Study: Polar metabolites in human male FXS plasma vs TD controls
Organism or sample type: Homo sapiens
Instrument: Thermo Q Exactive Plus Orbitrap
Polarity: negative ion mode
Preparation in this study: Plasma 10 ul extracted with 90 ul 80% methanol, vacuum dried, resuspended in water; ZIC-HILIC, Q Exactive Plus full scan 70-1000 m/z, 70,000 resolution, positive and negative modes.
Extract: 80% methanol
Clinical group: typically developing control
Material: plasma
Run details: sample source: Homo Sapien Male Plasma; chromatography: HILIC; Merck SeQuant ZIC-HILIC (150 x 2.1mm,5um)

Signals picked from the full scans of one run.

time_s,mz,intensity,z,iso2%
328,89.013,2.0e5,-,-
328,121.028,1.9e5,-,-
328,213.078,1.4e5,-,-
328,217.073,1.2e5,-,-
328,190.062,9.8e4,-,-
328,121.003,8.9e4,-,-
328,197.082,8.0e4,-,-
328,254.105,7.0e4,-,-
329,133.013,7.4e5,-,-
329,116.034,3.3e5,-,-
329,94.976,1.0e5,-,-
329,213.012,9.9e4,-,-
331,109.028,1.1e5,-,-
331,134.972,8.3e4,-,-
332,196.072,1.1e5,-,-
332,217.083,9.8e4,-,-
332,165.066,9.8e4,-,-
332,157.086,8.4e4,-,-
332,139.014,7.3e4,-,-
332,126.027,7.2e4,-,-
332,439.161,6.9e4,-,-
332,489.035,1.6e5,1,16
334,121.040,8.1e5,-,-
334,81.044,7.4e5,-,-
334,85.028,4.0e5,-,-
334,184.097,2.6e5,-,-
334,115.014,1.9e5,-,-
334,165.077,1.8e5,-,-
334,140.045,1.7e5,-,-
334,98.035,1.6e5,-,-
334,128.028,1.4e5,-,-
334,97.003,1.3e5,-,-
334,205.073,1.3e5,-,-
334,79.029,1.2e5,-,-
334,106.048,1.0e5,-,-
334,218.104,9.9e4,-,-
334,93.045,9.7e4,-,-
334,115.050,9.6e4,-,-
334,95.060,9.1e4,-,-
334,92.032,8.8e4,-,-
334,189.041,8.7e4,-,-
334,174.041,8.5e4,-,-
334,388.116,8.4e4,1,-
334,94.040,8.0e4,-,-
334,259.074,7.7e4,-,-
334,123.030,7.6e4,-,-
334,181.072,7.4e4,-,-
334,228.052,7.1e4,-,-
335,119.034,8.5e5,-,-
335,80.964,7.8e5,-,-
335,96.976,6.2e5,-,-
335,411.057,3.1e5,1,11
335,303.998,1.5e5,-,-
335,150.016,1.5e5,-,-
335,281.112,1.1e5,-,-
335,105.018,8.6e4,-,-
335,279.060,2.1e5,1,-
336,149.045,5.3e5,-,-
336,361.968,2.1e5,1,9
336,155.009,1.2e5,-,-
336,197.067,1.1e5,-,-
336,154.086,8.0e4,-,-
336,185.154,7.2e4,-,-
337,304.053,4.0e5,1,7
338,379.978,5.1e5,1,-
338,130.082,1.2e5,-,-
338,395.132,7.6e4,-,-
339,137.103,4.7e5,-,-
339,130.081,1.6e5,-,-
339,132.995,9.9e4,-,-
341,140.985,1.5e5,-,-
341,94.976,1.4e5,-,-
341,123.901,9.4e4,-,-
341,137.986,8.6e4,-,-
342,303.000,1.6e5,1,-
342,265.094,9.4e4,-,-
342,191.019,8.1e4,-,-
342,150.041,7.8e4,-,-
342,381.975,7.0e4,-,-
344,100.039,2.9e5,-,-
344,180.077,1.1e5,-,-
344,174.022,6.9e4,-,-
344,354.107,1.1e5,1,-
345,116.071,4.6e5,-,-
345,121.028,1.9e5,-,-
345,238.128,1.6e5,-,-
345,178.072,1.4e5,-,-
345,324.005,1.1e5,-,-
345,374.116,9.0e4,1,-
345,164.038,7.5e4,-,-
346,133.051,7.2e5,-,-
346,225.064,4.1e5,-,-
346,154.057,3.4e5,-,-
346,150.039,1.9e5,-,-
346,310.097,1.5e5,1,-
346,245.078,9.6e4,-,-
346,212.057,8.0e4,-,-
346,126.055,7.6e4,-,-
346,219.077,7.4e4,-,-
346,217.072,7.1e4,-,-
348,146.045,5.4e5,-,-
348,116.049,3.6e5,-,-
348,158.060,2.8e5,-,-
348,323.009,1.2e5,-,-
348,217.061,1.0e5,-,-
348,192.033,9.1e4,-,-
348,186.055,8.4e4,-,-
348,411.090,8.1e4,-,-
348,260.104,7.8e4,-,-
348,215.056,7.3e4,-,-
348,343.064,7.0e4,-,-
348,328.023,8.3e4,-,-
349,429.155,4.9e5,1,3
349,147.029,1.6e5,-,-
349,437.015,1.6e5,1,13
349,185.056,1.5e5,-,-
349,193.090,1.3e5,-,-
349,142.065,1.1e5,-,-
349,132.029,1.1e5,-,-
349,336.899,9.8e4,-,-
349,220.101,9.1e4,-,-
349,455.026,1.5e5,1,9
351,272.884,8.7e4,-,-
351,236.105,7.6e4,-,-
351,138.055,7.6e4,-,-
352,126.019,7.0e5,-,-
352,414.171,2.4e5,-,-
352,159.077,2.1e5,-,-
352,187.072,2.0e5,-,-
352,136.039,1.1e5,-,-
352,100.984,9.7e4,-,-
352,317.996,8.5e4,-,-
352,399.030,7.8e4,1,-
352,399.986,7.6e4,1,-
352,170.081,7.5e4,-,-
352,74.992,7.2e4,-,-
352,103.002,6.9e4,-,-
352,249.008,9.3e4,-,-
354,120.065,4.0e5,-,-
354,162.030,1.1e5,-,-
354,199.097,9.8e4,-,-
354,235.073,8.2e4,-,-
355,194.905,4.7e5,-,-
355,191.093,1.7e5,-,-
355,155.035,1.6e5,-,-
355,199.073,1.5e5,-,-
355,169.051,1.0e5,-,-
355,176.082,1.0e5,-,-
355,182.046,9.9e4,-,-
355,197.082,9.0e4,-,-
355,170.046,9.0e4,-,-
355,141.066,9.0e4,-,-
355,201.089,8.4e4,-,-
355,174.041,7.1e4,-,-
355,172.964,7.0e4,-,-
356,107.024,5.7e5,-,-
356,108.019,5.1e5,-,-
356,94.003,2.6e5,-,-
356,120.019,2.3e5,-,-
356,76.003,2.1e5,-,-
356,134.071,2.1e5,-,-
356,152.046,2.1e5,-,-
356,115.014,2.1e5,-,-
356,132.019,1.9e5,-,-
356,98.035,1.7e5,-,-
356,140.045,1.4e5,-,-
356,97.003,1.3e5,-,-
356,104.024,1.2e5,-,-
356,320.011,1.1e5,-,-
356,94.992,1.1e5,-,-
356,203.057,1.0e5,-,-
356,218.068,9.6e4,-,-
356,376.934,9.2e4,1,-
356,121.003,8.9e4,-,-
356,136.014,8.8e4,-,-
356,126.030,8.4e4,-,-
356,115.050,8.3e4,-,-
356,212.057,7.1e4,-,-
356,160.070,7.0e4,-,-
357,397.989,8.1e4,1,-
358,93.045,4.3e5,-,-
358,173.056,3.3e5,-,-
358,278.125,2.8e5,-,-
358,135.067,2.0e5,-,-
358,79.956,2.0e5,-,-
358,215.023,1.0e5,-,-
358,79.029,8.7e4,-,-
358,117.045,8.5e4,-,-
358,157.086,8.3e4,-,-
358,180.077,7.2e4,-,-
359,167.034,1.5e5,-,-
359,307.994,1.3e5,-,-
359,144.045,1.1e5,-,-
361,134.027,3.4e5,-,-
361,74.992,7.2e4,-,-
362,160.051,5.7e5,-,-
362,173.046,5.6e5,-,-
362,210.078,5.3e5,-,-
362,216.089,5.1e5,-,-
362,119.024,4.8e5,-,-
